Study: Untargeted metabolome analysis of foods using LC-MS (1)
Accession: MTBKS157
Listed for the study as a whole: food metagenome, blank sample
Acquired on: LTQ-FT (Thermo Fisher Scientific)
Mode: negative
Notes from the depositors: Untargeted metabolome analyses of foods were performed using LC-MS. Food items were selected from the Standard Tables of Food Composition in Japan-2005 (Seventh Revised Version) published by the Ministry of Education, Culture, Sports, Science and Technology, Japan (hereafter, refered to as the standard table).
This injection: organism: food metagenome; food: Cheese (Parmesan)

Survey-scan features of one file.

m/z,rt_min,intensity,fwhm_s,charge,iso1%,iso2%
330.203,38.28,6.2e4,16,1,14,-
239.997,38.31,4.7e4,9,-,-,-
907.387,38.38,3.9e4,21,1,48,10
1365.765,38.38,2.7e4,12,1,66,27
1220.563,38.38,1.3e4,17,1,72,29
239.997,38.47,4.9e4,10,1,11,7
160.040,38.47,1.8e4,21,1,13,-
1239.602,38.47,1.6e4,12,1,61,19
330.167,38.47,1.5e4,24,1,17,-
1278.747,38.51,2.3e4,13,1,70,31
1194.688,38.51,2.1e4,13,1,71,26
1148.683,38.55,4.6e4,13,1,65,23
871.423,38.55,2.7e4,15,2,106,-
879.435,38.55,2.4e4,15,1,47,12
239.997,38.60,4.6e4,20,-,-,-
502.267,38.60,2.2e4,18,1,25,-
939.441,38.60,1.2e4,13,1,46,-
1106.519,38.64,4.4e4,17,1,57,20
891.435,38.68,4.0e4,12,1,55,13
279.099,38.68,2.2e4,23,1,14,-
459.203,38.68,1.7e4,17,1,30,26
1134.652,38.72,3.1e4,12,1,72,21
229.098,38.72,3.0e4,20,1,13,-
680.325,38.72,1.8e4,15,1,36,-
867.456,38.76,2.1e4,20,1,44,8
1039.499,38.76,1.7e4,15,1,104,45
995.526,38.76,1.2e4,10,2,72,-
303.156,38.80,2.7e4,19,1,13,-
1162.543,38.80,2.2e4,15,2,135,-
241.119,38.80,2.0e4,12,-,-,-
878.459,38.84,6.5e4,12,2,99,-
909.416,38.84,2.8e4,15,1,39,9
295.112,38.84,2.0e4,17,1,17,-
877.444,38.84,1.4e4,15,-,-,-
834.472,38.88,3.1e4,27,1,49,13
935.519,38.88,1.4e4,27,1,46,-
1194.072,38.92,1.8e4,12,2,133,-
1207.629,38.92,1.6e4,12,1,54,-
489.271,39.04,4.3e4,19,1,29,-
277.156,39.04,2.3e4,22,-,-,-
1379.794,39.04,1.8e4,12,1,85,-
613.817,39.04,1.4e4,43,-,-,-
513.235,39.04,1.2e4,19,1,26,-
682.377,39.08,5.5e4,15,1,25,5
897.464,39.08,4.5e4,15,1,41,9
1285.708,39.08,2.5e4,15,1,72,45
551.319,39.08,2.2e4,17,1,31,-
669.237,39.08,1.6e4,17,1,38,-
690.527,39.08,1.5e4,34,-,-,-
613.803,39.08,1.5e4,27,-,-,-
1074.460,39.08,1.4e4,19,1,51,-
789.169,39.08,1.1e4,24,-,-,-
293.114,39.12,2.7e4,24,1,14,-
630.299,39.16,1.4e4,17,1,42,-
880.464,39.21,2.6e4,12,2,87,-
1096.579,39.21,1.5e4,12,1,52,21
723.367,39.25,3.7e4,14,1,30,-
816.436,39.25,3.3e4,12,2,92,-
463.256,39.25,1.3e4,17,1,31,-
260.114,39.25,1.1e4,12,-,-,-
331.151,39.29,3.1e4,19,1,15,-
725.383,39.29,2.1e4,14,1,34,-
856.405,39.29,1.3e4,14,1,39,-
518.298,39.29,1.2e4,22,1,24,-
974.498,39.36,1.8e4,14,1,54,15
504.293,39.36,1.8e4,25,1,26,-
371.230,39.36,1.6e4,17,1,16,-
459.228,39.40,2.4e4,16,1,17,-
229.098,39.40,1.5e4,16,1,17,-
546.341,39.44,4.8e4,14,1,27,-
739.377,39.44,3.1e4,16,1,37,8
457.267,39.44,2.6e4,16,1,21,-
395.194,39.52,1.4e4,18,1,20,-
943.436,39.52,1.4e4,22,2,59,-
978.527,39.52,1.2e4,27,1,48,17
711.310,39.52,1.2e4,14,1,39,-
652.367,39.56,4.4e4,41,1,28,-
431.251,39.56,1.8e4,13,-,-,-
370.162,39.56,1.7e4,18,1,18,-
303.156,39.59,6.4e4,25,1,13,-
999.074,39.59,4.3e4,11,2,110,-
260.114,39.59,4.1e4,31,-,-,-
1080.924,39.59,1.6e4,13,3,180,-
1022.076,39.63,4.1e4,11,2,115,-
1045.077,39.63,2.1e4,8,2,130,-
1392.106,39.63,1.6e4,21,-,-,-
942.934,39.63,1.6e4,20,1,51,-
1407.105,39.63,1.5e4,17,-,-,-
1421.769,39.63,1.4e4,9,-,-,-
1422.108,39.63,1.2e4,9,3,177,-
1406.438,39.63,1.2e4,19,-,-,-
1182.579,39.66,2.7e4,30,1,58,22
277.156,39.70,5.2e4,19,1,16,-
961.489,39.70,1.9e4,17,-,-,-
259.130,39.70,1.9e4,27,-,-,-
925.458,39.70,1.5e4,15,1,52,-
657.303,39.70,1.5e4,15,1,60,-
690.545,39.73,1.9e4,11,-,-,-
613.819,39.73,1.8e4,11,-,-,-
552.433,39.73,1.5e4,13,-,-,-
